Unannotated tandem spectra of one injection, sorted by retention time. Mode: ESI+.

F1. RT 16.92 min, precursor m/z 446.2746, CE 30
mz,intensity
384.9804,15
157.4874,17
102.1276,35
96.1986,16
88.2165,14
88.1117,100
87.4854,15
62.6331,14
58.3760,14

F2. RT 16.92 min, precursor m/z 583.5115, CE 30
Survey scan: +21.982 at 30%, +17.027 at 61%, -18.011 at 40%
mz,intensity
177.1108,28
133.0856,93
89.0594,100
88.1118,25

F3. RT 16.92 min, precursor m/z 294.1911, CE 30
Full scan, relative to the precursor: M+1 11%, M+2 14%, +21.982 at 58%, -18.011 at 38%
mz,intensity
78.7565,100
62.2021,83
53.0085,87
51.1449,81

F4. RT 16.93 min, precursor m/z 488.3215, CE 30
mz,intensity
246.0607,21
88.1118,100
71.9859,21
59.0602,38

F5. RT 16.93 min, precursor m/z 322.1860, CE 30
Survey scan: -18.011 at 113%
mz,intensity
293.8716,93
240.5358,91
102.6944,94
99.6650,82
99.0446,76
78.7919,100
75.6337,92
58.7398,100

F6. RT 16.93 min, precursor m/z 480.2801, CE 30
mz,intensity
121.3598,22
97.0644,34
88.1120,100
78.5646,23
63.1720,20

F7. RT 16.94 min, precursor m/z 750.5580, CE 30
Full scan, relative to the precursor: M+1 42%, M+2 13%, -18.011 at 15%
mz,intensity
609.5719,4
88.1119,100

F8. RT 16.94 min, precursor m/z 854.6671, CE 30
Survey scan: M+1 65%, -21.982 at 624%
mz,intensity
854.6676,100
418.4695,1
344.6795,1
284.2949,1
184.0732,7
157.9024,1
131.8880,1
95.0751,1
94.9639,6

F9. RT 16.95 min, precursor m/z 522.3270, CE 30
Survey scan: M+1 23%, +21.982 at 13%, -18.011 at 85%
mz,intensity
385.4868,31
314.7963,30
175.9594,29
105.7649,30
88.1117,100
71.2507,28
58.7568,34

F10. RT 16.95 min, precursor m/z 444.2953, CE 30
mz,intensity
240.8185,23
165.1041,30
102.1277,35
88.1121,100

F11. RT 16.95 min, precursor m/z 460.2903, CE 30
mz,intensity
383.3159,42
274.0957,26
159.0651,100
119.0854,95
102.1277,68
97.0642,25
88.1120,96
74.0966,34

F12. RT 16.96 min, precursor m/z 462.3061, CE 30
mz,intensity
147.0322,25
102.1275,61
88.1120,100
59.0604,49

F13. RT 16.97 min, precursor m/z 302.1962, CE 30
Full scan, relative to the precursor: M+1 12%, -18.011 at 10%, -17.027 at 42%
mz,intensity
278.9556,100
218.5617,78
218.1403,99
88.3449,77
66.3039,92
58.2841,75
56.3001,82

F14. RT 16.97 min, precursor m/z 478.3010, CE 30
mz,intensity
162.3321,4
118.5227,3
101.0826,3
88.1119,100
57.6324,3
57.2371,3
52.3677,3

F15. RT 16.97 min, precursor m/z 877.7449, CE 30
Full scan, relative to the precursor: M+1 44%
mz,intensity
652.6300,100
268.2610,72
237.7539,51
184.0735,67

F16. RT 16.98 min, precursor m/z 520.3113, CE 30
mz,intensity
245.2451,50
123.0796,45
102.1277,55
88.1119,100

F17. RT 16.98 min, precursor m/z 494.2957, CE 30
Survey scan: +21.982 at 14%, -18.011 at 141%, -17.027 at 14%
mz,intensity
294.0117,73
191.9425,57
177.8407,68
103.1309,58
102.1275,100
97.0655,64
82.0276,66

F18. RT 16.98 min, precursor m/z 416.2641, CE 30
mz,intensity
407.6924,26
339.2278,30
125.0807,27
102.1278,49
88.1121,100
83.0902,30
59.0610,30

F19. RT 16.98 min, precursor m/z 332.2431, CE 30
mz,intensity
289.8488,79
69.1622,76
59.8735,90
58.4926,100

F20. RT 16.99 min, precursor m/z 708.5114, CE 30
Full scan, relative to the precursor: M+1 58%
mz,intensity
663.4551,42
608.3959,9
607.3906,69
551.3294,100
495.2662,87
260.7511,8
241.2930,9

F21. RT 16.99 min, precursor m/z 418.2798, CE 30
mz,intensity
335.8835,32
161.8563,31
102.1278,40
88.1120,100
86.9258,28

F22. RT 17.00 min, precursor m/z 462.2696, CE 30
mz,intensity
396.0688,25
102.1276,35
88.1120,100
59.0602,42

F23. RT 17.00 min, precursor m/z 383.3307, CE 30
mz,intensity
383.3321,100
232.1156,19
51.5757,17

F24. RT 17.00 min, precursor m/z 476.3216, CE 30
mz,intensity
200.5291,38
193.4903,37
141.5753,39
88.1119,100
85.2728,40
77.8289,39
68.7100,41
61.1201,41
60.8699,42
59.0602,85
50.9637,39

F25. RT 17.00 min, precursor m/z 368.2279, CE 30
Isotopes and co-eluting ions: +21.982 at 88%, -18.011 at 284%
mz,intensity
276.8388,100
188.0437,96
172.8057,92
93.9414,92

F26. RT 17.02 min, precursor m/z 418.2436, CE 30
mz,intensity
224.2032,32
195.9906,43
102.1277,45
88.1120,100
74.0964,36
60.9380,32

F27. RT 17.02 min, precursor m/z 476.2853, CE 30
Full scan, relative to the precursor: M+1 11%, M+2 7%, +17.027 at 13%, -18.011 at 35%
mz,intensity
386.2753,43
222.8644,36
204.9120,34
200.9596,36
113.9951,42
102.1272,43
88.1121,100
59.0601,51

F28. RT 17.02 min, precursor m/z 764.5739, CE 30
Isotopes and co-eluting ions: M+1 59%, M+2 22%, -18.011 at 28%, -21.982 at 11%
mz,intensity
452.3972,7
423.5754,8
117.2014,7
102.6304,8
102.1276,100
94.6085,6
88.1125,8

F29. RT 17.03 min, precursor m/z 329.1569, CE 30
mz,intensity
316.6813,89
285.7747,80
110.8312,85
107.9412,100
87.5227,79
86.3618,88
81.5574,80

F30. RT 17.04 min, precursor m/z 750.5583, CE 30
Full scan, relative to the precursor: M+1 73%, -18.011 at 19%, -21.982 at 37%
mz,intensity
88.1119,100

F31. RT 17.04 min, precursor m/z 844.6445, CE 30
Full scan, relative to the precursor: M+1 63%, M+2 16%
mz,intensity
814.7369,26
634.4399,22
597.7919,28
184.0737,100

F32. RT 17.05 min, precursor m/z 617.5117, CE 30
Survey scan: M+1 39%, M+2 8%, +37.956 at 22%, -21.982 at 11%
mz,intensity
617.5042,100
468.0271,9
258.7157,9
97.1008,12
85.1014,34
71.0855,29

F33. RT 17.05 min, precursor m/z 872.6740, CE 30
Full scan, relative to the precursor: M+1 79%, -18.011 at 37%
mz,intensity
872.6816,37
813.6310,32
689.6241,100
257.1147,32
247.2291,34

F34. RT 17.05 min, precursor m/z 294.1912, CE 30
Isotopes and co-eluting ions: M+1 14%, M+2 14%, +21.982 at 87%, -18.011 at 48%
mz,intensity
217.1673,93
207.2081,85
189.1390,84
185.8217,89
181.0598,94
156.9604,93
149.9001,87
129.8758,84
119.9128,91
116.0338,90
82.9853,95
81.0085,92
70.0739,89
67.9547,92
64.0701,93
61.0095,94
50.0465,100
50.0010,99

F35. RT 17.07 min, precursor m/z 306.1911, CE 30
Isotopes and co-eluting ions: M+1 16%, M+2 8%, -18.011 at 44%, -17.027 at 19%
mz,intensity
251.0290,82
226.4490,76
192.4667,71
114.3939,74
113.0594,100
74.0720,83
54.6234,69

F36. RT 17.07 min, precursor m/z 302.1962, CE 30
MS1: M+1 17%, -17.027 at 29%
mz,intensity
91.9747,95
68.6456,100
54.0493,85

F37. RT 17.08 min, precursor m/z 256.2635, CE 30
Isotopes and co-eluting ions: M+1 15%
mz,intensity
256.2643,100
232.7969,12
231.0603,11
193.1233,11
182.0065,10
92.0535,9

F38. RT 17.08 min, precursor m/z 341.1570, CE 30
mz,intensity
292.3699,86
101.4666,75
80.3237,81
77.5526,77
59.7014,100
57.5757,89
57.2995,79
55.3280,82

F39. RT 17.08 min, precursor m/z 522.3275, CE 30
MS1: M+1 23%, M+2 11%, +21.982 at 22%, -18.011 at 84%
mz,intensity
214.3037,38
88.1118,100
72.7060,46
72.3486,44
58.7187,45

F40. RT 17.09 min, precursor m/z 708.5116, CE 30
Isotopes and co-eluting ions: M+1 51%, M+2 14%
mz,intensity
663.4520,36
607.3879,75
551.3293,100
495.2666,100
439.2055,10
241.2985,8
201.1301,8

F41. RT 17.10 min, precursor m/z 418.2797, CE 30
mz,intensity
148.4460,23
132.1473,21
115.5854,23
88.2432,21
88.1118,100
59.0602,27
50.5865,20

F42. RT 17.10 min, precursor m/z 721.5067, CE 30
mz,intensity
580.5681,100
579.5696,59
516.5737,16
422.2975,18
420.3720,17
85.1012,44

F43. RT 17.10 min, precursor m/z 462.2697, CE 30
mz,intensity
256.8698,27
159.9835,25
102.1278,69
97.0646,29
88.1120,100
53.9220,27

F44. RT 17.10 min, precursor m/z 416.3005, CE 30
mz,intensity
216.1055,25
88.1119,100
59.0604,24
55.9488,21

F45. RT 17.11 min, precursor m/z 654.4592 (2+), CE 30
mz,intensity
636.4726,100
499.7294,53
387.8729,50
370.7198,46
340.3220,95
260.5789,49
218.0832,56
203.6182,52

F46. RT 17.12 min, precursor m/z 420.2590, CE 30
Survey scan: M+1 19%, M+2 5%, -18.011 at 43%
mz,intensity
88.1124,100
81.1327,61
74.0963,90
69.6945,65
61.6087,65
59.0603,88
55.8365,69
54.1270,70
53.4890,61
52.2415,67
51.1600,69

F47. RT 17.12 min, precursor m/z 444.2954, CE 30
mz,intensity
315.1201,30
270.2513,28
243.2491,30
102.1281,50
100.9767,31
88.1121,100

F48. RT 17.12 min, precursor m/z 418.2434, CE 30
mz,intensity
128.8494,25
88.1120,100
74.0963,31
59.0602,40

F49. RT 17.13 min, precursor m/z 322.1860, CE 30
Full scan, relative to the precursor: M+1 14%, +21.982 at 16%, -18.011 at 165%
mz,intensity
313.5326,84
271.5804,93
220.3809,100
205.0183,89
118.9013,83
75.7561,99
63.3810,93

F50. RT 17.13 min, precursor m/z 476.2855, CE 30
mz,intensity
374.7674,58
156.0240,48
102.1278,91
88.1116,100
59.0605,90

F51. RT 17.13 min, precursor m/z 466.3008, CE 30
mz,intensity
444.2615,71
384.1306,90
298.2406,67
238.7628,67
109.0505,69
88.1123,100

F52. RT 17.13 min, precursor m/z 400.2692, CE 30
mz,intensity
317.2501,18
288.8372,19
102.1277,50
88.1116,100

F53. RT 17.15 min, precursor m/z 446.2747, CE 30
mz,intensity
102.1274,33
88.1118,100
74.0966,18
59.0604,18

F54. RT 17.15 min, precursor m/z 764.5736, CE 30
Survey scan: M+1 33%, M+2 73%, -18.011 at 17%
mz,intensity
764.5635,7
432.9591,4
110.9236,4
102.1276,100

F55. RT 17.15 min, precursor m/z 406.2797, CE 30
mz,intensity
329.3536,30
220.8350,27
111.0809,29
88.1120,100

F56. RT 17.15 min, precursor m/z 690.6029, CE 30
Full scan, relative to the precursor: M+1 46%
mz,intensity
176.9161,67
139.8549,84
122.9292,78
103.0115,100
88.1119,84

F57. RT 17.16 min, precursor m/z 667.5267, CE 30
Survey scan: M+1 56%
mz,intensity
667.5215,100
175.2644,23
116.1887,19
90.5571,25

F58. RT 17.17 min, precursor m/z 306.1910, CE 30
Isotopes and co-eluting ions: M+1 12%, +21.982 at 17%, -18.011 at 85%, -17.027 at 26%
mz,intensity
280.2725,100
193.2124,90
131.5782,82
120.2401,80

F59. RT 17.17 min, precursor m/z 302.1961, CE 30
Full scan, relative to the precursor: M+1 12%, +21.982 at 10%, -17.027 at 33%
mz,intensity
294.7430,74
195.7224,76
110.6900,73
99.0441,100
79.3875,68
72.8009,74

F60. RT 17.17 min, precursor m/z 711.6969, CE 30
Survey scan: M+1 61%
mz,intensity
88.1119,100
86.1137,4

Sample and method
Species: Caenorhabditis elegans
Acquired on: Thermo Orbitrap ID-X Tribrid
Study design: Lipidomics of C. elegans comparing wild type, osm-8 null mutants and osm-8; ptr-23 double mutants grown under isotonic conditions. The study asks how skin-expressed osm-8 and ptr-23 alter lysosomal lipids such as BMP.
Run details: genotype: osm-8(dr170) mutant; medium: NGM plates with OP50, 51 mM NaCl; method: positive mode lipidomics, C18; material: whole worms (day 1 adults); time: day 1 adult
Data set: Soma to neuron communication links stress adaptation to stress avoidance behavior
